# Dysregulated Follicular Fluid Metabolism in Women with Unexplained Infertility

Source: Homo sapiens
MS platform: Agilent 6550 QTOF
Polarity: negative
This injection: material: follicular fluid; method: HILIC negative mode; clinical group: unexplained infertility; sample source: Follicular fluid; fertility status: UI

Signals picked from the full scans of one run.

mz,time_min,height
132.868,0.64,1.0e4
134.864,0.64,9.8e3
148.949,0.64,7.0e3
136.862,0.64,3.6e3
362.940,0.69,3.1e4
158.978,0.69,2.8e4
306.918,0.69,2.5e4
294.953,0.69,2.0e4
226.965,0.69,1.9e4
238.931,0.69,1.8e4
102.956,0.69,1.2e4
376.902,0.69,6.2e3
242.943,0.69,3.4e3
114.988,0.74,7.1e3
957.813,0.74,6.6e3
991.805,0.74,5.9e3
821.837,0.74,5.2e3
889.823,0.74,5.1e3
923.818,0.74,4.9e3
364.939,0.74,4.7e3
815.857,0.74,2.8e3
310.929,0.74,2.6e3
924.321,0.74,2.2e3
685.865,0.74,2.2e3
992.310,0.74,2.0e3
918.338,0.74,2.0e3
958.316,0.74,1.9e3
931.809,0.74,1.9e3
747.868,0.74,1.8e3
856.334,0.74,1.8e3
986.327,0.74,1.8e3
720.857,0.74,1.6e3
890.324,0.74,1.6e3
656.885,0.82,1.5e5
724.873,0.82,1.2e5
173.103,0.82,1.7e4
241.091,0.82,1.0e4
154.061,0.82,9.7e3
131.082,0.82,8.3e3
145.097,0.82,7.2e3
213.084,0.82,4.3e3
883.844,0.82,3.9e3
925.825,0.82,2.9e3
823.840,0.82,2.0e3
789.848,0.82,1.8e3
316.948,0.91,4.8e5
384.936,0.91,3.6e5
452.923,0.91,3.1e5
588.898,0.91,2.7e5
520.911,0.91,2.7e5
792.860,0.91,1.1e5
860.848,0.91,9.7e4
928.835,0.91,9.4e4
996.822,0.91,8.1e4
894.840,0.91,4.6e4
962.828,0.91,4.4e4
826.853,0.91,4.1e4
758.865,0.91,3.0e4
690.878,0.91,1.7e4
604.871,0.91,1.5e4
929.336,0.91,1.5e4
963.330,0.91,1.5e4
997.324,0.91,1.5e4
895.341,0.91,1.4e4
536.883,0.91,1.3e4
970.814,0.91,1.3e4
936.821,0.91,1.2e4
861.348,0.91,1.2e4
902.827,0.91,1.1e4
672.858,0.91,1.1e4
468.896,0.91,1.1e4
740.845,0.91,1.0e4
827.354,0.91,1.0e4
793.359,0.91,1.0e4
868.832,0.91,9.4e3
808.832,0.91,8.6e3
834.840,0.91,8.3e3
800.845,0.91,8.0e3
876.820,0.91,7.7e3
974.158,0.91,7.3e3
759.367,0.91,7.2e3
944.807,0.91,7.1e3
766.852,0.91,6.7e3
725.373,0.91,6.3e3
622.889,0.91,5.4e3
732.858,0.91,5.0e3
997.163,0.91,4.9e3
691.380,0.91,4.5e3
698.864,0.91,4.1e3
971.317,0.91,4.0e3
937.323,0.91,3.9e3
903.328,0.91,3.7e3
906.171,0.91,3.4e3
835.341,0.91,3.1e3
974.493,0.91,3.0e3
869.337,0.91,2.8e3
979.484,0.91,2.6e3
978.804,0.91,2.2e3
801.347,0.91,2.2e3
466.937,0.91,2.2e3
